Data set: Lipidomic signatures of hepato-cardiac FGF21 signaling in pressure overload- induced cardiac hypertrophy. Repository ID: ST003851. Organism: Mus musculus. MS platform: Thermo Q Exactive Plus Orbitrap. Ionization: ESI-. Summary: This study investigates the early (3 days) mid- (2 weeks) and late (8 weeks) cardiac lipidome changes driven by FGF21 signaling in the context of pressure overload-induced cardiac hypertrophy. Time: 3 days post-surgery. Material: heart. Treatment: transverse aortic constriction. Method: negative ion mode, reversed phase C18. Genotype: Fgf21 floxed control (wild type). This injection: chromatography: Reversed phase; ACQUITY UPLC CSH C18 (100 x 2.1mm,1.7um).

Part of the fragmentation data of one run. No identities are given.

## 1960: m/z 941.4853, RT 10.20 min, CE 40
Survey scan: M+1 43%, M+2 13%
# mass/charge,rel. int.
78.9575,100
192.2105,7
196.0370,15
270.9649,9
284.2697,8
298.8111,6
477.7716,7
539.2454,12
583.2362,38
629.2202,14
849.4755,17

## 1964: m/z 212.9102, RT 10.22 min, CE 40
# mass/charge,rel. int.
68.9941,5
112.9840,3
116.9946,4
118.9229,100
144.9896,5
164.9960,5
173.0012,4
192.9904,10
212.9103,24

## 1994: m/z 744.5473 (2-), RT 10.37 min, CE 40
# mass/charge,rel. int.
140.0101,7
196.0376,4
255.2328,3
279.2325,63
280.2358,73
281.2394,37
283.2638,26
284.2677,30
285.2704,13
482.3144,3
744.5486,100

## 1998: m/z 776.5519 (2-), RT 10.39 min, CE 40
# mass/charge,rel. int.
140.0102,6
157.1307,1
163.0148,1
174.4016,1
196.0371,3
196.1915,1
197.0403,2
226.8479,1
229.1953,1
230.1982,1
267.2693,2
268.2721,1
283.2420,5
284.2466,8
285.2492,3
327.2331,20
328.2363,23
329.2400,15
331.2676,1
343.0031,2
368.4637,1
447.3068,2
448.3102,3
464.3167,5
465.3183,7
466.3211,5
776.5536,100

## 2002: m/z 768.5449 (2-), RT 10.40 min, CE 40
# mass/charge,rel. int.
140.0101,7
190.4358,2
196.0371,3
225.0441,2
260.2478,2
279.2317,7
281.2485,27
283.2634,9
284.2673,12
285.2701,6
303.2332,17
304.2363,21
305.2389,9
307.2638,63
309.2800,11
630.6927,2
651.5981,3
708.5631,2
768.5524,100
969.3870,2

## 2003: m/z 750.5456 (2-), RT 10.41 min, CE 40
# mass/charge,rel. int.
140.0103,4
196.0363,4
239.2367,4
305.2475,4
331.2648,100
418.2731,4
436.2843,12
444.7904,3
750.5464,83

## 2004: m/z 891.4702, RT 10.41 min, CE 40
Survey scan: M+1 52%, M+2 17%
# mass/charge,rel. int.
62.9625,5
78.9575,100
196.0371,10
245.1938,5
252.9552,5
256.1284,5
265.7295,5
279.2318,5
283.2623,6
440.0304,5
539.2424,10
579.2061,17
583.2360,31
587.2631,5
799.4615,17

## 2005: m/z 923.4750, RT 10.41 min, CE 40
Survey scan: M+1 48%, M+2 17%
# mass/charge,rel. int.
78.9575,100
139.9070,6
141.8464,5
155.9017,10
170.8892,7
180.8967,5
187.8923,11
205.1255,5
464.3165,5
465.3156,6
519.2170,6
521.2327,10
523.2470,16
537.2257,6
539.2432,23
567.2385,40
568.1713,6
772.5099,5
801.7408,5
831.4625,20

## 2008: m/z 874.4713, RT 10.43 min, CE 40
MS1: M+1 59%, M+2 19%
# mass/charge,rel. int.
78.9575,100
99.9240,26
114.9479,4
115.9194,18
141.9588,10
163.8962,8
179.8917,33
180.8991,11
196.8943,48
267.2695,14
271.8809,5
403.2669,9
487.1895,5
530.2372,27
664.4269,6
814.4366,16
856.4625,20
874.4734,44

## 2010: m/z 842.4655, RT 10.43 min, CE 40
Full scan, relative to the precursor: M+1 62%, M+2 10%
# mass/charge,rel. int.
78.9574,100
99.9242,24
114.9472,7
115.9193,20
127.0502,7
163.9551,7
179.8919,13
193.7971,7
196.8943,27
210.8339,7
279.2330,31
283.2648,28
327.2339,17
565.3788,8
575.6815,10
774.5500,20
782.4211,28
782.6309,14
824.4557,10
842.4654,86

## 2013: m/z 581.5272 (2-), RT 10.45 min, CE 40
# mass/charge,rel. int.
96.6003,100
107.3506,35
108.5438,29
136.8495,33
151.0400,31
164.1591,36
216.4717,32
263.4556,32
297.2915,46
457.0452,33
535.5183,62

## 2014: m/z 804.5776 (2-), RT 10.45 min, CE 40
# mass/charge,rel. int.
255.2331,42
281.2485,82
283.2428,5
287.6685,4
297.2784,21
327.2327,23
744.5568,100
881.2754,4
1120.1292,4
1446.8304,5
1451.5929,6

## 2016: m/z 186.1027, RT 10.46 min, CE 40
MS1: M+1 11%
# mass/charge,rel. int.
69.8805,3
92.9942,5
116.9947,5
125.0959,3
142.8971,4
145.0760,7
166.9921,4
170.0715,22
186.1029,100

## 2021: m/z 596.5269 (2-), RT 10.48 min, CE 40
# mass/charge,rel. int.
101.3059,7
107.0681,7
155.5598,8
174.6746,7
175.1293,8
251.2388,9
294.2807,18
318.5060,8
330.9835,9
382.6910,9
550.5209,100
634.2411,8
1008.8887,9

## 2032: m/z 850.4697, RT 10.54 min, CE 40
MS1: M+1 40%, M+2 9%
# mass/charge,rel. int.
78.9574,100
99.9244,23
115.9194,27
179.8914,31
196.8942,64
206.0093,14
239.2392,22
327.2361,14
502.2015,16
790.4176,27
832.4630,22
850.4722,77

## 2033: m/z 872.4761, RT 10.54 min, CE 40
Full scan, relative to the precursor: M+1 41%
# mass/charge,rel. int.
78.9574,100
96.9589,9
97.9301,40
111.9455,8
113.9247,21
177.8971,48
194.8996,55
267.2713,16
510.9075,10
528.2408,28
713.6594,11
812.4382,17
854.4587,14
868.4382,11
872.4681,48

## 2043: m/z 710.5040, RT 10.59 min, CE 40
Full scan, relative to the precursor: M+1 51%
# mass/charge,rel. int.
73.0587,4
106.1184,4
109.1375,5
115.9194,100
158.9749,21
203.7740,5
306.0023,5
336.1018,5
459.3448,4
480.8958,4
509.1890,4
527.8080,4
589.4369,4
628.2409,4

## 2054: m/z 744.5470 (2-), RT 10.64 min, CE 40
# mass/charge,rel. int.
115.9197,4
139.0586,4
140.0103,5
149.0100,3
196.0379,4
202.5579,3
279.2326,60
280.2360,77
281.2393,31
283.2635,22
284.2674,30
285.2708,10
330.5070,4
481.3153,5
486.5392,4
744.5496,100
801.7028,3
1171.3914,3
1388.3588,4

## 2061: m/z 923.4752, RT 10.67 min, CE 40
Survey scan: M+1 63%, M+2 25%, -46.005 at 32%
# mass/charge,rel. int.
78.9575,100
139.9069,9
140.0104,4
155.9014,7
170.8898,7
180.8977,5
187.8916,11
188.9008,4
196.0380,5
209.9131,3
214.9402,9
267.2691,4
464.3138,12
465.3179,8
519.2155,6
521.2325,11
523.2490,15
537.2332,5
539.2440,24
553.5093,4
555.2370,5
567.2383,58
645.4736,3
831.4677,24

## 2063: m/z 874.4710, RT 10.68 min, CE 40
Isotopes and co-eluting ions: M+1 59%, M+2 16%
# mass/charge,rel. int.
78.9575,100
99.9244,26
114.9480,7
115.9193,14
116.9272,6
141.9591,9
177.9120,3
178.8842,3
179.8914,30
180.8990,8
194.8791,4
196.8942,50
219.9238,5
267.2695,16
403.2622,7
487.1933,3
528.2186,5
530.2355,25
548.2438,6
814.4274,14
856.4594,16
870.4395,4
874.4722,39

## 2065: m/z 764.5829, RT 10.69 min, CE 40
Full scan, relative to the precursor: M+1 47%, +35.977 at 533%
# mass/charge,rel. int.
78.9574,8
226.9634,4
255.2334,100
255.2598,7
449.3574,3
455.8795,3
466.3295,6
704.5637,52

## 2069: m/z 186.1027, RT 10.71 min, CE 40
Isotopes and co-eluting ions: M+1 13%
# mass/charge,rel. int.
70.0596,2
92.9942,4
99.9243,6
115.9192,7
116.9939,4
125.0955,3
142.8973,3
145.0759,6
158.8917,3
166.9914,5
170.0713,20
181.0918,2
186.1030,100

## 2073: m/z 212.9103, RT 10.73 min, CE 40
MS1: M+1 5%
# mass/charge,rel. int.
68.9942,6
112.9842,4
116.9944,4
118.9229,100
144.9897,5
164.9961,5
172.9851,4
173.0017,4
192.9904,13
212.9104,28

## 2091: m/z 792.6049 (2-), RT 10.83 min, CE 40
# mass/charge,rel. int.
255.2327,47
256.2370,39
257.2387,16
269.2485,4
281.2487,8
282.2521,7
283.2646,16
328.2413,4
329.2502,12
495.0491,3
731.5846,7
732.5831,100

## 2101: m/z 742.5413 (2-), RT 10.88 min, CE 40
# mass/charge,rel. int.
140.0105,6
196.0371,3
279.2326,100
283.2638,35
480.3099,3
742.5414,64

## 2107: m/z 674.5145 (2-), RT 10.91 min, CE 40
# mass/charge,rel. int.
255.2332,100
436.2828,5
674.5154,49

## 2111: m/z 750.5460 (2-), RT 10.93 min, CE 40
# mass/charge,rel. int.
106.1836,4
106.3650,4
115.9196,5
140.0106,6
174.5983,3
196.0377,7
259.2450,5
265.9679,3
303.2332,56
305.2498,8
331.2645,57
436.2811,5
464.3137,9
495.0017,3
539.8586,4
750.5458,100
870.5081,4
1371.1567,5

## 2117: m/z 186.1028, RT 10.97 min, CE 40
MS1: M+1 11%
# mass/charge,rel. int.
61.0165,2
61.9869,3
92.9943,4
99.9244,13
101.9230,3
115.9193,17
116.9944,4
127.8884,5
142.8976,4
145.0759,5
158.8920,2
170.0715,18
186.1029,100

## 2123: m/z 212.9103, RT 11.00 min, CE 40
# mass/charge,rel. int.
68.9942,6
112.9841,5
116.9942,3
118.9229,100
144.9896,5
164.9960,6
173.0021,3
192.9906,10
212.9106,27

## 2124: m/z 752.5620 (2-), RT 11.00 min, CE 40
# mass/charge,rel. int.
140.0104,6
303.2346,3
331.2648,85
377.2462,4
420.2874,5
438.2989,13
522.9448,3
752.5617,100
1302.9612,3

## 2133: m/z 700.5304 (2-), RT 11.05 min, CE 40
# mass/charge,rel. int.
140.0106,6
188.7489,3
196.0375,6
241.2511,3
255.2331,94
281.2482,99
418.2759,4
436.2828,9
462.2986,5
700.5307,100
1325.6698,3

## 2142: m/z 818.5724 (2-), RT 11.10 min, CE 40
# mass/charge,rel. int.
115.8334,3
140.0104,5
142.2998,3
255.2339,6
269.2483,10
271.7525,3
281.2482,31
282.2513,4
283.2645,56
295.2630,8
311.2740,6
327.2322,4
355.2657,59
355.3088,4
480.3091,6
527.3515,4
758.5790,48
818.5732,100
1162.8086,3

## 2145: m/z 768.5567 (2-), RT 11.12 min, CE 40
# mass/charge,rel. int.
115.9193,3
140.0106,7
196.0378,4
279.2352,5
281.2474,4
283.2637,49
303.2328,5
304.2367,3
305.2480,100
307.2634,5
309.2817,7
546.3986,3
615.6893,3
768.5570,87

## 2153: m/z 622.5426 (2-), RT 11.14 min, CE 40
# mass/charge,rel. int.
104.5499,11
133.4922,12
143.8912,12
322.3117,29
576.5361,100
698.9661,14

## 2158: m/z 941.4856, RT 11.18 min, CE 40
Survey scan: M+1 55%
# mass/charge,rel. int.
78.9575,100
89.9196,5
194.0221,9
196.0377,13
270.9672,10
283.2648,16
284.2686,6
480.3092,9
532.5682,5
537.2260,8
539.2446,12
555.2392,10
583.2328,35
605.3853,5
626.4658,5
629.2164,6
705.4939,6
849.4734,17

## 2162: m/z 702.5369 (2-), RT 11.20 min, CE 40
# mass/charge,rel. int.
98.9170,4
107.3431,4
108.8065,4
118.7468,4
121.2720,4
121.5394,4
123.4660,4
140.0112,4
184.1985,4
227.7442,4
255.2330,34
256.2369,39
257.2406,19
263.7068,4
281.2481,54
282.2518,63
283.2549,33
437.2873,6
609.1601,5
702.5378,100

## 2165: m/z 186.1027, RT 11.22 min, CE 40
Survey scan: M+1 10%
# mass/charge,rel. int.
71.0438,1
99.9243,6
101.8759,1
115.9193,18
116.9944,4
127.8883,2
145.0760,5
158.8917,4
170.0712,18
186.1029,100

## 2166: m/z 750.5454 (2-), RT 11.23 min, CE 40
# mass/charge,rel. int.
140.0109,4
196.0376,8
259.2454,6
267.2697,4
303.2327,100
331.2646,7
446.3053,7
464.3151,15
628.8395,4
729.0055,4
750.5462,92

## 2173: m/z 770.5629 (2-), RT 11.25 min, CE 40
# mass/charge,rel. int.
109.2353,3
114.3382,3
115.9191,4
115.9975,2
140.0107,6
142.4278,3
170.9411,3
205.6328,3
247.2214,3
260.8196,4
279.2323,3
283.2645,25
284.2668,25
285.2698,9
305.2483,40
306.2521,53
307.2543,29
770.5637,100
1163.5493,3
1182.6898,4

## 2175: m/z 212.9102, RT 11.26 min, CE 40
# mass/charge,rel. int.
68.9942,4
112.9842,4
118.9229,100
144.9892,3
164.9961,4
192.9903,11
212.9104,23

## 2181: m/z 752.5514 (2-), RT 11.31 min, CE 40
# mass/charge,rel. int.
115.9190,3
135.8892,2
140.0103,4
182.2221,4
294.4591,3
303.2331,32
304.2358,46
305.2391,20
331.2645,15
383.7677,3
464.3134,4
465.3185,7
466.3194,6
509.6453,3
752.5544,100
827.6815,3
926.0916,3
1273.0607,4

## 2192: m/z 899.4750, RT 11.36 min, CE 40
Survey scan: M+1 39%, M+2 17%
# mass/charge,rel. int.
78.9575,100
101.9766,7
119.9841,9
139.9063,12
140.0099,7
140.9732,6
170.8902,8
187.8921,12
267.2753,8
465.3185,9
510.5024,6
523.2467,14
539.2431,30
567.2388,65
688.8964,8
807.4740,26

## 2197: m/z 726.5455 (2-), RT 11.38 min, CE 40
# mass/charge,rel. int.
140.0108,4
218.2180,3
279.2326,6
281.2480,100
462.3006,6
726.5464,54

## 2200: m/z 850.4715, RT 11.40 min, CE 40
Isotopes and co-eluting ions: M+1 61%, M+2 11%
# mass/charge,rel. int.
69.9604,12
78.9575,100
87.8695,7
99.9245,24
115.9193,22
121.0355,7
179.8915,26
196.8947,52
267.2693,15
327.2343,13
403.2640,17
442.8050,9
530.2386,18
704.6198,9
736.6990,9
790.4224,16
821.1628,9
832.4521,16
850.4720,63

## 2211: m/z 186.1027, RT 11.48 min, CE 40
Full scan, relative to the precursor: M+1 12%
# mass/charge,rel. int.
92.9943,3
97.9297,4
99.9243,3
115.9192,6
116.9944,6
127.8882,3
142.8965,2
145.0761,6
158.8920,2
166.9921,2
170.0714,21
186.1029,100

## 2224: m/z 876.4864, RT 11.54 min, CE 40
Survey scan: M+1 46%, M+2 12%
# mass/charge,rel. int.
78.9575,100
99.9244,32
115.9194,16
116.9274,53
117.9272,12
141.9595,13
179.8915,28
180.8985,16
195.0930,9
196.8783,8
196.8939,56
256.8503,10
267.2701,23
297.1765,8
303.1653,9
337.0543,8
530.2358,16
618.8776,9
816.4399,18
858.4768,16
876.4910,59

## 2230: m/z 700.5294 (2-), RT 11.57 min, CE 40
# mass/charge,rel. int.
140.0104,4
156.6386,3
242.8523,4
253.2184,9
255.2336,56
259.5247,3
281.2482,100
296.2303,3
373.3398,4
436.2795,5
562.0795,4
569.1341,4
700.5306,84
1180.4590,4
1310.3746,4

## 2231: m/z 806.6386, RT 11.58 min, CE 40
# mass/charge,rel. int.
78.9575,100
80.9618,14
168.0422,17
169.0455,8
170.0461,4
255.2332,100
283.2643,44
300.7771,3
329.2510,3
744.6151,5
745.6213,6
746.5916,70

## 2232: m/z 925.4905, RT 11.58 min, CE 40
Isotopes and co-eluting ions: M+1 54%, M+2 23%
# mass/charge,rel. int.
78.9575,100
125.9061,6
139.9059,7
157.9656,5
161.1401,6
187.8913,8
519.2239,7
521.2419,9
523.2503,21
539.2418,22
567.2388,59
833.4823,22

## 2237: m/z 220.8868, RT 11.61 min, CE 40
# mass/charge,rel. int.
89.0544,6
98.9476,100
104.9948,8
116.9945,8
132.9892,9
133.0436,7
137.0009,8
152.0469,9
154.9913,37
173.0023,10
177.0338,14
180.9905,18
181.0082,10
200.9975,14

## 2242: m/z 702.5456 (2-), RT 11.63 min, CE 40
# mass/charge,rel. int.
255.2332,100
281.2481,19
464.3121,5
702.5450,65
